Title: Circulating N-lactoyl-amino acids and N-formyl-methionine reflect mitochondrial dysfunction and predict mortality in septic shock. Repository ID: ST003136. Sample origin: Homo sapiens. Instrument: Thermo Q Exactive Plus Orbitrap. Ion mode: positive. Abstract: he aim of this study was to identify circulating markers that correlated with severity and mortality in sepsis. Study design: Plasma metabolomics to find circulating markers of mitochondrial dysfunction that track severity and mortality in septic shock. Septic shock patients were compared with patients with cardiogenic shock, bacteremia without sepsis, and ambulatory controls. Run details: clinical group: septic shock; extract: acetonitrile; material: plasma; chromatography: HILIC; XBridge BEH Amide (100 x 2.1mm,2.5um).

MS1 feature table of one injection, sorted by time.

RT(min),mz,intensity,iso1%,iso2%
5.62,298.045,5.3e5,-,-
5.62,118.061,2.8e5,-,-
5.62,94.933,1.9e5,-,-
5.62,136.925,1.4e5,-,-
5.62,205.086,1.3e5,-,-
5.64,76.076,9.8e5,-,-
5.64,276.832,8.2e5,-,-
5.64,376.788,5.6e5,-,-
5.64,178.951,4.5e5,-,-
5.64,361.173,3.8e5,-,-
5.64,210.122,3.6e5,-,-
5.64,316.785,3.6e5,-,-
5.64,476.744,3.4e5,-,-
5.64,414.744,2.9e5,-,-
5.64,370.754,2.9e5,-,-
5.64,278.830,2.7e5,-,-
5.64,638.700,2.0e5,-,-
5.64,378.786,1.9e5,-,-
5.64,338.832,1.8e5,-,-
5.64,576.700,1.7e5,-,-
5.64,676.656,1.5e5,-,-
5.64,478.742,1.0e5,-,-
5.64,514.700,1.0e5,-,-
5.64,81.045,9.9e4,-,-
5.64,538.743,9.5e4,-,-
5.64,776.611,7.8e4,-,-
5.66,233.933,4.2e5,-,-
5.66,197.975,3.2e5,-,-
5.66,246.237,3.1e5,-,-
5.66,175.108,2.0e5,-,-
5.66,176.128,1.8e5,-,-
5.66,578.698,1.2e5,-,-
5.66,104.071,9.0e4,-,-
5.66,114.055,8.7e4,-,-
5.66,135.081,6.6e4,-,-
5.66,288.074,6.4e4,-,-
5.66,72.081,5.0e4,-,-
5.68,74.060,9.3e5,-,-
5.68,111.148,6.3e5,-,-
5.68,355.012,6.1e5,-,-
5.68,103.039,4.7e5,-,-
5.68,392.967,2.7e5,-,-
5.68,151.144,2.3e5,-,-
5.68,99.055,1.2e5,-,-
5.68,256.300,1.1e5,-,-
5.68,100.112,8.0e4,-,-
5.68,144.066,7.6e4,-,-
5.70,132.102,7.4e5,-,-
5.70,188.176,4.9e5,-,-
5.70,160.134,4.8e5,-,-
5.72,144.102,5.0e5,-,-
5.72,229.155,3.4e5,-,-
5.74,76.039,9.3e5,-,-
5.74,125.021,8.8e5,-,-
5.74,137.984,8.6e5,-,-
5.74,246.033,6.9e5,-,-
5.74,122.964,5.9e5,-,-
5.74,154.059,4.2e5,-,-
5.74,165.100,2.3e5,-,-
5.76,389.973,9.8e5,-,-
5.76,291.127,9.3e5,-,-
5.76,553.980,9.2e5,-,-
5.76,694.987,8.7e5,-,-
5.76,128.948,7.3e5,-,-
5.76,635.982,6.5e5,-,-
5.76,546.955,6.5e5,-,-
5.76,547.477,6.3e5,-,-
5.76,719.989,6.1e5,-,-
5.76,328.035,6.0e5,-,-
5.76,717.985,6.0e5,-,-
5.76,368.973,5.9e5,-,-
5.76,546.474,5.9e5,-,-
5.76,471.976,5.2e5,-,-
5.76,299.984,5.2e5,-,-
5.76,776.990,4.8e5,-,-
5.76,506.476,4.1e5,-,-
5.76,298.025,4.1e5,-,-
5.76,282.071,4.0e5,-,-
5.76,718.948,3.9e5,-,-
5.76,882.953,2.2e5,-,-
5.76,661.948,1.9e5,-,-
5.78,637.989,9.2e5,-,-
5.78,575.977,8.5e5,-,-
5.78,694.024,7.8e5,-,-
5.78,616.977,6.5e5,-,-
5.78,588.479,4.9e5,-,-
5.78,629.481,4.6e5,-,-
5.78,534.493,3.7e5,-,-
5.80,657.979,5.4e5,-,-
5.80,949.484,4.3e5,163,-
5.80,505.954,3.0e5,-,-
5.80,104.977,3.0e5,-,-
5.82,919.963,9.4e5,-,-
5.82,172.980,8.0e5,-,-
5.82,622.976,6.3e5,-,-
5.82,587.957,6.2e5,-,-
5.82,439.160,5.5e5,-,-
5.82,937.004,5.3e5,86,-
5.82,978.004,5.2e5,-,-
5.82,896.502,5.0e5,-,-
